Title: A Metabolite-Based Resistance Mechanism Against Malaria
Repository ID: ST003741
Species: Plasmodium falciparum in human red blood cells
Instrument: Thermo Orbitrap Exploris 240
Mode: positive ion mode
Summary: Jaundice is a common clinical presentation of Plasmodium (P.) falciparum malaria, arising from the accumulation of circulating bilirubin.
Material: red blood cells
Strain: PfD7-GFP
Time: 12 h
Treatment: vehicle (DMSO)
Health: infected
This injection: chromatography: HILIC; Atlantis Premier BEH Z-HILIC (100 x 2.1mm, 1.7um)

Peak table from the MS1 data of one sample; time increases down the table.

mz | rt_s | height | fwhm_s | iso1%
887.232 | 882 | 1.6e5 | 17 | -
892.175 | 882 | 1.4e5 | 30 | -
889.409 | 882 | 1.2e5 | 8 | -
797.685 | 882 | 9.8e4 | 8 | -
756.397 | 882 | 9.7e4 | 9 | -
801.313 | 882 | 8.6e4 | 9 | -
798.263 | 883 | 1.9e5 | 13 | -
850.448 | 883 | 1.7e5 | 17 | -
896.526 | 883 | 1.6e5 | 9 | -
839.388 | 883 | 1.4e5 | 12 | -
793.893 | 883 | 1.4e5 | 7 | -
887.760 | 883 | 1.1e5 | 8 | -
342.139 | 884 | 1.3e5 | 6 | -
888.821 | 884 | 1.1e5 | 6 | -
886.293 | 884 | 1.0e5 | 6 | -
758.500 | 884 | 9.1e4 | 6 | -
795.210 | 885 | 1.3e5 | 12 | -
795.050 | 885 | 1.1e5 | 6 | -
847.217 | 885 | 1.0e5 | 6 | -
837.719 | 885 | 1.0e5 | 10 | 168
894.231 | 885 | 9.7e4 | 9 | -
801.367 | 885 | 9.1e4 | 6 | -
845.774 | 885 | 8.2e4 | 6 | -
889.999 | 886 | 1.7e5 | 27 | -
839.332 | 886 | 1.7e5 | 10 | -
795.526 | 886 | 1.7e5 | 8 | -
723.431 | 886 | 1.5e5 | 24 | -
796.631 | 886 | 1.3e5 | 13 | -
795.261 | 886 | 1.2e5 | 10 | -
793.418 | 886 | 1.2e5 | 9 | -
799.789 | 886 | 1.0e5 | 12 | -
888.466 | 886 | 8.4e4 | 6 | -
893.586 | 886 | 8.0e4 | 8 | -
368.219 | 886 | 6.3e4 | 16 | -
758.600 | 887 | 1.6e5 | 13 | 83
838.163 | 887 | 1.6e5 | 31 | -
885.742 | 887 | 1.4e5 | 13 | -
844.719 | 887 | 1.4e5 | 7 | -
798.631 | 887 | 1.1e5 | 16 | -
756.950 | 887 | 1.0e5 | 9 | -
800.475 | 887 | 9.4e4 | 6 | -
427.094 | 888 | 3.7e5 | 7 | -
431.101 | 888 | 2.9e5 | 7 | -
721.430 | 888 | 2.3e5 | 6 | -
799.632 | 888 | 2.3e5 | 20 | -
793.997 | 888 | 1.9e5 | 6 | -
798.105 | 888 | 1.9e5 | 8 | -
794.735 | 888 | 1.9e5 | 12 | -
896.290 | 888 | 1.7e5 | 54 | -
723.335 | 888 | 1.6e5 | 7 | -
837.886 | 888 | 1.6e5 | 24 | -
838.441 | 888 | 1.5e5 | 14 | -
802.209 | 888 | 1.4e5 | 19 | -
795.578 | 888 | 1.3e5 | 10 | -
850.559 | 888 | 9.6e4 | 12 | -
175.119 | 888 | 8.2e4 | 12 | -
128.070 | 888 | 6.7e4 | 29 | -
894.289 | 889 | 2.2e5 | 6 | -
757.651 | 889 | 2.1e5 | 12 | -
846.832 | 889 | 2.1e5 | 5 | -
838.610 | 889 | 1.9e5 | 13 | 74
797.737 | 889 | 1.7e5 | 31 | -
796.579 | 889 | 1.7e5 | 9 | -
839.443 | 889 | 1.4e5 | 30 | -
839.498 | 889 | 1.2e5 | 12 | 86
802.261 | 889 | 1.1e5 | 19 | -
798.685 | 889 | 9.2e4 | 14 | -
760.098 | 889 | 6.8e4 | 6 | -
794.155 | 890 | 2.9e5 | 5 | -
850.503 | 890 | 2.2e5 | 17 | -
846.942 | 890 | 1.8e5 | 18 | -
844.774 | 890 | 1.6e5 | 9 | -
794.788 | 890 | 1.6e5 | 43 | -
798.525 | 890 | 1.3e5 | 4 | -
723.479 | 890 | 1.0e5 | 7 | -
838.498 | 890 | 1.0e5 | 6 | -
896.349 | 891 | 1.9e5 | 7 | -
839.721 | 891 | 1.8e5 | 30 | -
837.109 | 891 | 1.4e5 | 26 | -
721.574 | 891 | 1.1e5 | 5 | -
887.526 | 891 | 1.0e5 | 11 | -
837.052 | 891 | 9.6e4 | 11 | -
858.225 | 891 | 9.0e4 | 6 | -
841.999 | 892 | 1.6e5 | 38 | -
885.853 | 892 | 1.5e5 | 7 | -
890.294 | 892 | 1.2e5 | 14 | -
893.760 | 892 | 1.1e5 | 20 | -
842.444 | 893 | 3.2e5 | 6 | -
721.049 | 893 | 1.7e5 | 13 | -
892.703 | 893 | 1.3e5 | 28 | 80
838.385 | 893 | 1.1e5 | 6 | -
858.114 | 893 | 8.2e4 | 11 | -
885.631 | 893 | 1.7e5 | 19 | -
893.996 | 893 | 1.7e5 | 8 | -
892.352 | 893 | 1.6e5 | 11 | -
756.699 | 893 | 1.3e5 | 22 | -
721.000 | 893 | 1.0e5 | 7 | -
779.791 | 893 | 9.7e4 | 22 | -
889.233 | 893 | 8.8e4 | 12 | -
893.816 | 893 | 7.3e4 | 12 | -
721.239 | 894 | 4.5e5 | 27 | -
843.219 | 894 | 1.7e5 | 11 | -
890.175 | 894 | 1.6e5 | 11 | -
887.232 | 894 | 1.6e5 | 6 | -
889.527 | 894 | 1.6e5 | 8 | -
891.411 | 894 | 1.4e5 | 15 | -
849.107 | 894 | 1.1e5 | 7 | -
837.331 | 894 | 1.0e5 | 6 | -
887.881 | 894 | 1.0e5 | 11 | -
887.582 | 894 | 6.5e4 | 6 | -
843.108 | 895 | 1.4e5 | 6 | -
793.839 | 895 | 1.1e5 | 11 | -
800.577 | 895 | 7.7e4 | 8 | -
97.076 | 895 | 6.3e4 | 14 | -
850.225 | 896 | 2.0e5 | 26 | -
844.886 | 896 | 1.8e5 | 3 | -
688.456 | 896 | 1.4e5 | 9 | -
795.630 | 896 | 1.4e5 | 8 | -
813.267 | 896 | 1.1e5 | 4 | -
889.116 | 896 | 8.3e4 | 13 | -
758.650 | 896 | 8.1e4 | 10 | -
842.721 | 897 | 2.1e5 | 15 | -
846.609 | 897 | 1.9e5 | 17 | -
794.261 | 897 | 1.8e5 | 8 | -
757.702 | 897 | 1.5e5 | 12 | -
795.999 | 897 | 1.4e5 | 31 | -
797.683 | 897 | 1.2e5 | 6 | -
779.426 | 897 | 1.1e5 | 13 | -
839.888 | 897 | 1.1e5 | 11 | -
795.736 | 897 | 1.1e5 | 10 | -
842.887 | 897 | 1.0e5 | 6 | -
839.220 | 897 | 9.1e4 | 5 | -
251.185 | 897 | 7.2e4 | 29 | -
844.943 | 898 | 1.7e5 | 28 | -
805.530 | 898 | 1.7e5 | 23 | -
886.467 | 898 | 1.7e5 | 27 | -
794.315 | 898 | 1.5e5 | 12 | -
838.552 | 898 | 1.3e5 | 7 | -
794.999 | 898 | 1.2e5 | 10 | -
804.208 | 898 | 1.1e5 | 8 | -
843.834 | 899 | 4.4e5 | 38 | -
794.894 | 899 | 2.5e5 | 16 | -
893.878 | 899 | 1.9e5 | 9 | -
885.687 | 899 | 1.9e5 | 16 | -
759.702 | 899 | 1.7e5 | 6 | -
887.408 | 899 | 1.7e5 | 17 | -
892.820 | 899 | 1.6e5 | 16 | -
890.234 | 899 | 1.4e5 | 16 | -
794.209 | 899 | 1.1e5 | 17 | -
805.582 | 900 | 2.4e5 | 7 | -
838.107 | 900 | 2.2e5 | 3 | -
796.527 | 900 | 2.1e5 | 14 | -
723.240 | 900 | 2.0e5 | 12 | -
799.686 | 900 | 2.0e5 | 4 | -
395.122 | 900 | 1.8e5 | 6 | -
892.410 | 900 | 1.6e5 | 15 | -
885.744 | 900 | 1.5e5 | 15 | -
779.608 | 900 | 1.4e5 | 20 | -
800.524 | 900 | 1.2e5 | 7 | -
888.762 | 900 | 1.2e5 | 18 | -
837.441 | 900 | 1.1e5 | 11 | -
846.054 | 900 | 1.1e5 | 9 | -
137.045 | 900 | 6.6e4 | 21 | -
795.366 | 901 | 2.9e5 | 5 | -
838.220 | 901 | 2.8e5 | 5 | -
759.652 | 901 | 2.5e5 | 11 | -
759.800 | 901 | 2.0e5 | 12 | -
805.476 | 901 | 1.8e5 | 13 | -
846.719 | 901 | 1.8e5 | 28 | -
893.936 | 901 | 1.7e5 | 5 | -
889.177 | 901 | 1.3e5 | 8 | -
889.056 | 901 | 1.2e5 | 18 | -
758.551 | 901 | 1.2e5 | 19 | -
754.949 | 901 | 1.1e5 | 13 | -
858.170 | 901 | 8.7e4 | 11 | -
98.968 | 901 | 8.6e4 | 15 | -
250.177 | 901 | 6.9e4 | 22 | -
794.946 | 902 | 1.9e5 | 14 | -
794.788 | 902 | 1.8e5 | 10 | -
896.762 | 902 | 1.7e5 | 17 | -
892.469 | 902 | 1.6e5 | 10 | -
894.525 | 902 | 1.3e5 | 19 | -
795.315 | 902 | 1.3e5 | 5 | -
843.162 | 902 | 1.2e5 | 11 | -
857.768 | 902 | 1.2e5 | 5 | -
813.215 | 902 | 1.1e5 | 9 | -
389.131 | 902 | 8.9e4 | 18 | -
845.885 | 902 | 8.9e4 | 9 | -
847.216 | 902 | 8.5e4 | 5 | -
794.421 | 902 | 8.2e4 | 4 | -
887.939 | 903 | 1.8e5 | 10 | -
885.521 | 903 | 1.8e5 | 15 | -
847.107 | 903 | 1.2e5 | 12 | -
758.701 | 903 | 1.2e5 | 8 | -
847.775 | 903 | 8.3e4 | 8 | -
721.620 | 903 | 8.1e4 | 9 | -
758.250 | 904 | 1.8e5 | 19 | -
894.290 | 904 | 1.7e5 | 5 | -
688.592 | 904 | 1.6e5 | 29 | -
844.718 | 904 | 1.6e5 | 8 | -
